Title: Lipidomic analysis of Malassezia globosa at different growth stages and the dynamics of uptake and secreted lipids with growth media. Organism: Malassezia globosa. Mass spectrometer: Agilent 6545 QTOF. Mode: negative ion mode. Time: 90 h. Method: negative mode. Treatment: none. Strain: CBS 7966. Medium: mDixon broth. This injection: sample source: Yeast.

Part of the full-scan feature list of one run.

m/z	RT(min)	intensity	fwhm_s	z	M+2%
1823.440	24.16	9.4e2	5	-	-
186.007	24.17	1.7e3	12	-	-
247.062	24.17	1.5e3	8	-	-
299.045	24.17	1.4e3	5	-	-
568.384	24.17	9.2e2	4	-	-
242.177	24.17	1.5e3	3	-	-
203.000	24.17	1.5e3	6	-	-
275.057	24.17	1.4e3	3	-	-
303.054	24.17	1.4e3	6	-	-
1823.429	24.17	1.2e3	26	-	-
1676.393	24.17	1.2e3	32	-	-
175.057	24.17	9.6e2	3	-	-
190.004	24.18	1.5e3	6	-	-
274.060	24.18	1.4e3	6	-	-
405.099	24.18	1.1e3	4	-	-
557.351	24.18	1.0e3	5	-	-
445.086	24.18	8.6e2	5	-	-
608.465	24.18	8.5e2	11	-	-
277.055	24.19	1.8e3	4	-	-
265.052	24.19	1.7e3	7	-	-
288.112	24.19	1.6e3	4	-	-
1602.375	24.19	1.4e3	5	-	-
317.106	24.19	1.2e3	4	-	-
375.108	24.19	1.1e3	3	-	-
1605.371	24.19	1.0e3	6	-	-
117.000	24.19	1.0e3	8	-	-
529.318	24.19	9.8e2	15	-	-
542.303	24.19	9.4e2	10	-	-
189.022	24.19	8.8e2	13	-	-
165.001	24.19	1.8e3	5	-	-
216.054	24.19	1.5e3	4	-	-
172.064	24.19	1.5e3	5	-	-
104.001	24.19	1.2e3	14	-	-
289.109	24.19	1.2e3	5	-	-
304.107	24.19	1.1e3	3	-	-
431.034	24.19	9.8e2	6	-	-
479.289	24.19	9.5e2	3	-	-
369.302	24.19	9.3e2	8	-	-
200.059	24.20	1.9e3	2	-	-
157.013	24.20	1.4e3	5	-	-
305.104	24.20	1.2e3	4	-	-
713.577	24.20	1.3e3	3	1	-
103.057	24.20	1.0e3	12	-	-
246.065	24.20	9.2e2	6	-	-
264.056	24.21	1.6e3	5	-	-
1828.429	24.21	1.3e3	33	-	-
543.298	24.21	9.8e2	5	-	-
128.998	24.21	1.9e3	7	-	-
104.021	24.21	1.7e3	5	-	-
203.016	24.21	1.5e3	5	-	-
292.056	24.21	1.0e3	7	-	-
276.058	24.21	9.9e2	8	-	-
1454.336	24.21	8.8e2	34	-	-
297.244	24.21	8.6e2	8	-	-
685.592	24.21	8.4e2	9	-	-
415.323	24.22	1.9e3	6	-	-
129.002	24.22	1.4e3	4	-	-
460.333	24.22	1.4e3	2	-	-
202.019	24.22	1.2e3	12	-	-
516.322	24.22	1.1e3	2	-	-
418.326	24.23	1.8e3	13	-	-
371.263	24.23	1.0e3	10	-	-
260.008	24.23	9.3e2	8	-	-
313.181	24.23	9.3e2	11	-	-
163.004	24.24	1.1e3	9	-	-
162.007	24.24	8.4e2	4	-	-
543.444	24.24	1.0e3	11	-	-
421.227	24.24	8.6e2	2	-	-
475.318	24.25	9.5e2	7	-	-
1647.984	24.25	8.4e2	35	-	-
399.312	24.25	1.9e3	15	1	-
1829.427	24.25	9.6e2	26	-	-
431.301	24.26	1.4e3	9	-	-
248.960	24.26	1.4e3	6	-	-
490.320	24.26	1.0e3	10	-	-
1824.430	24.26	1.7e3	26	-	-
502.365	24.26	1.6e3	11	-	-
170.832	24.26	1.2e3	3	-	-
241.057	24.27	1.8e3	6	-	-
1678.393	24.27	1.4e3	33	-	-
530.322	24.27	1.1e3	10	-	-
172.830	24.27	8.8e2	5	-	-
414.328	24.27	1.2e3	9	-	-
543.318	24.28	1.0e3	11	-	-
485.334	24.29	1.1e3	2	-	-
501.313	24.29	8.7e2	4	-	-
769.623	24.29	1.5e3	8	-	-
460.334	24.29	1.5e3	3	-	-
136.863	24.29	1.0e3	9	-	-
118.899	24.30	1.2e3	8	-	-
1675.388	24.30	9.1e2	5	-	-
502.325	24.31	1.0e3	5	-	-
564.345	24.31	9.5e2	7	-	-
443.320	24.31	9.4e2	7	-	-
471.334	24.32	9.6e2	7	-	-
119.051	24.32	8.5e2	4	-	-
587.360	24.32	1.0e3	5	-	-
346.178	24.32	8.7e2	6	-	-
501.326	24.32	8.5e2	8	-	-
500.365	24.33	1.9e3	12	-	-
